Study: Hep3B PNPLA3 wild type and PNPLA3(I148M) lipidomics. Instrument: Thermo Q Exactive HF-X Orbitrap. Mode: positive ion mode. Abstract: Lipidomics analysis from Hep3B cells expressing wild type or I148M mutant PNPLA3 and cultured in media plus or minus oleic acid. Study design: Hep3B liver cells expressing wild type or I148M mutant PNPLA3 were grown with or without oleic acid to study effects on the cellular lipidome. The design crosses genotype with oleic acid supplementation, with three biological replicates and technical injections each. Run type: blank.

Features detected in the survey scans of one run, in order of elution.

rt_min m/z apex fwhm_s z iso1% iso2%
12.74 515.413 2.0e5 17 - - -
12.74 577.562 9.8e4 23 - - -
12.74 299.110 8.8e4 82 - - -
12.74 231.120 8.4e4 11 - - -
12.74 652.411 8.0e4 14 - - -
12.76 739.703 1.1e5 86 - - -
12.76 218.139 8.2e4 26 - - -
12.76 330.300 7.9e4 30 - - -
12.76 492.884 7.7e4 6 - - -
12.77 586.479 8.4e4 40 - - -
12.79 274.164 7.8e4 7 - - -
12.79 528.411 7.8e4 4 - - -
12.80 576.495 1.4e5 13 - - -
12.80 340.935 1.0e5 17 - - -
12.80 260.186 1.0e5 79 - - -
12.80 428.385 9.8e4 25 - - -
12.80 287.147 8.5e4 13 - - -
12.80 271.169 8.0e4 8 - - -
12.82 230.139 9.5e4 30 - - -
12.82 786.601 9.5e4 11 - - -
12.82 684.661 8.1e4 29 - - -
12.83 544.547 8.5e4 13 - - -
12.83 308.243 8.4e4 6 - - -
12.85 760.669 1.7e5 17 - - -
12.85 442.301 1.3e5 93 - - -
12.85 295.152 8.6e4 4 - - -
12.85 697.647 8.5e4 4 - - -
12.85 333.300 8.2e4 6 - - -
12.86 775.711 1.2e5 85 - - -
12.86 339.345 1.0e5 19 - - -
12.86 229.105 8.8e4 9 - - -
12.88 583.597 1.5e5 14 - - -
12.88 227.164 1.2e5 13 - - -
12.88 572.437 1.1e5 56 - - -
12.88 254.031 9.8e4 49 - - -
12.89 551.240 1.8e5 64 - - -
12.89 305.268 1.1e5 78 - - -
12.89 302.196 1.0e5 81 - - -
12.89 371.101 9.3e4 6 - - -
12.91 448.337 1.4e5 17 - - -
12.91 272.258 1.1e5 88 - - -
12.91 288.217 1.1e5 22 - - -
12.91 252.181 7.7e4 15 - - -
12.92 281.295 2.0e5 21 - - -
12.92 634.598 1.6e5 16 - - -
12.92 207.159 1.3e5 8 - - -
12.92 243.019 1.2e5 62 - - -
12.92 277.216 1.1e5 110 - - -
12.92 293.210 1.1e5 17 - - -
12.92 602.474 9.8e4 54 - - -
12.94 716.631 1.7e5 29 - - -
12.94 253.180 1.5e5 9 - - -
12.94 464.358 1.3e5 41 - - -
12.94 270.243 1.2e5 52 - - -
12.94 496.385 1.1e5 49 - - -
12.95 595.523 1.6e5 122 - - -
12.95 302.793 1.6e5 11 - - -
12.95 283.226 1.5e5 193 - - -
12.95 302.232 1.5e5 43 - - -
12.95 395.356 1.5e5 12 - - -
12.95 283.283 1.3e5 17 - - -
12.95 216.196 1.2e5 77 - - -
12.95 258.206 1.1e5 15 - - -
12.97 246.215 1.8e5 8 - - -
12.97 704.544 1.5e5 32 - - -
12.97 246.091 1.2e5 8 - - -
12.97 335.219 1.2e5 7 - - -
12.97 200.096 1.1e5 9 - - -
12.98 470.350 1.7e5 21 - - -
12.98 245.971 1.7e5 12 - - -
12.98 246.222 1.5e5 7 - - -
12.98 805.607 1.4e5 72 - - -
12.98 718.617 1.2e5 59 - - -
12.98 630.505 1.2e5 21 - - -
12.98 255.232 1.1e5 12 - - -
12.98 265.132 9.9e4 70 - - -
13.00 725.655 1.6e5 11 - - -
13.00 609.593 1.3e5 19 - - -
13.00 697.646 1.2e5 4 - - -
13.01 821.602 1.3e5 185 - - -
13.01 549.481 1.3e5 69 - - -
13.03 1021.959 2.0e5 8 - - -
13.03 543.544 1.4e5 19 - - -
13.03 232.181 1.3e5 7 - - -
13.03 786.601 1.2e5 14 - - -
13.04 288.253 1.4e5 19 - - -
13.04 399.308 1.2e5 43 - - -
13.04 253.180 1.2e5 6 - - -
13.04 207.159 1.1e5 6 - - -
13.04 224.185 8.3e4 7 - - -
13.04 736.640 8.2e4 4 - - -
13.06 384.295 1.5e5 107 - - -
13.06 728.674 1.4e5 22 - - -
13.06 305.268 1.2e5 16 - - -
13.06 849.635 1.0e5 15 - - -
13.06 299.221 8.5e4 10 - - -
13.07 218.139 1.0e5 22 - - -
13.08 819.193 1.0e5 6 - - -
13.08 692.637 9.0e4 10 - - -
13.08 496.386 8.8e4 9 - - -
13.10 748.682 1.2e5 16 - - -
13.10 221.154 1.1e5 30 - - -
13.10 260.186 1.1e5 10 - - -
13.10 283.283 1.0e5 8 - - -
13.10 596.609 9.6e4 7 - - -
13.10 235.169 8.5e4 7 - - -
13.10 652.411 8.3e4 11 - - -
13.12 487.360 8.1e4 19 - - -
13.12 287.081 7.6e4 9 - - -
13.13 208.133 1.0e5 13 - - -
13.13 210.112 7.8e4 15 - - -
13.15 722.527 2.0e5 30 - - -
13.15 625.577 1.9e5 11 - - -
13.15 582.574 1.3e5 12 - - -
13.15 727.465 1.0e5 6 - - -
13.15 586.479 8.6e4 23 - - -
13.15 358.295 8.5e4 12 - - -
13.16 400.254 1.1e5 22 - - -
13.16 457.273 1.0e5 9 - - -
13.18 642.603 1.4e5 13 - - -
13.20 784.729 1.2e5 8 - - -
13.20 321.240 9.9e4 17 - - -
13.20 284.295 8.3e4 7 - - -
13.21 558.422 9.5e4 16 - - -
13.21 229.105 9.0e4 17 - - -
13.21 200.096 8.1e4 10 - - -
13.21 389.251 7.6e4 6 - - -
13.23 727.642 9.8e4 14 - - -
13.23 271.169 9.4e4 12 - - -
13.23 300.253 8.8e4 13 - - -
13.24 678.473 1.5e5 13 - - -
13.24 679.432 1.2e5 17 - - -
13.24 283.263 1.0e5 18 - - -
13.24 670.619 9.9e4 10 - - -
13.24 340.936 8.4e4 6 - - -
13.24 408.332 7.7e4 8 - - -
13.26 694.496 1.7e5 24 - - -
13.26 492.365 1.1e5 50 - - -
13.26 727.465 9.4e4 23 - - -
13.26 210.978 8.9e4 12 - - -
13.26 732.692 8.4e4 7 - - -
13.27 699.451 8.5e4 6 - - -
13.27 227.164 8.3e4 13 - - -
13.29 204.123 8.7e4 50 - - -
13.29 225.196 7.8e4 9 - - -
13.30 689.640 1.0e5 17 - - -
13.30 372.347 1.0e5 33 - - -
13.32 364.305 8.7e4 8 - - -
13.32 325.273 8.1e4 7 - - -
13.32 408.308 8.1e4 7 - - -
13.33 630.478 1.1e5 68 - - -
13.33 239.164 9.6e4 26 - - -
13.33 267.158 9.1e4 9 - - -
13.33 425.366 8.7e4 21 - - -
13.35 448.337 1.4e5 49 - - -
13.35 294.243 1.0e5 8 - - -
13.35 288.180 9.5e4 30 - - -
13.35 702.413 9.1e4 10 - - -
13.35 233.153 7.9e4 16 - - -
13.35 386.327 7.8e4 12 - - -
13.37 258.206 9.4e4 9 - - -
13.37 736.641 8.9e4 9 - - -
13.37 558.447 8.2e4 11 - - -
13.37 717.669 7.8e4 6 - - -
13.38 316.285 1.2e5 50 - - -
13.38 924.290 1.1e5 4 - - -
13.38 572.437 1.1e5 53 - - -
13.38 496.385 1.1e5 15 - - -
13.38 498.400 8.9e4 24 - - -
13.38 377.326 7.8e4 7 - - -
13.38 256.154 7.6e4 7 - - -
13.40 695.644 1.3e5 51 - - -
13.40 518.260 1.1e5 29 - - -
13.40 239.128 9.5e4 22 - - -
13.40 686.662 8.1e4 22 - - -
13.40 248.124 7.6e4 10 - - -
13.41 251.200 1.6e5 473 - - -
13.41 784.729 1.1e5 8 - - -
13.41 213.005 1.0e5 10 - - -
13.41 274.164 9.3e4 16 - - -
13.41 266.139 9.0e4 6 - - -
13.41 340.935 8.9e4 13 - - -
13.41 727.642 8.6e4 13 - - -
13.41 552.244 7.6e4 8 - - -
13.43 311.294 9.3e4 16 - - -
13.43 646.501 8.5e4 10 - - -
13.43 210.112 8.3e4 9 - - -
13.44 532.530 1.9e5 20 - - -
13.44 200.096 1.1e5 54 - - -
13.44 522.507 9.2e4 11 - - -
13.44 291.272 8.4e4 33 - - -
13.44 1005.917 7.9e4 8 - - -
13.46 281.247 1.3e5 98 - - -
13.46 277.216 1.0e5 23 - - -
13.46 726.657 9.1e4 13 - - -
13.46 646.633 9.0e4 9 - - -
13.46 303.308 8.9e4 13 - - -
13.46 302.791 7.6e4 10 - - -
13.47 207.159 9.7e4 82 - - -
13.47 539.312 8.0e4 8 - - -
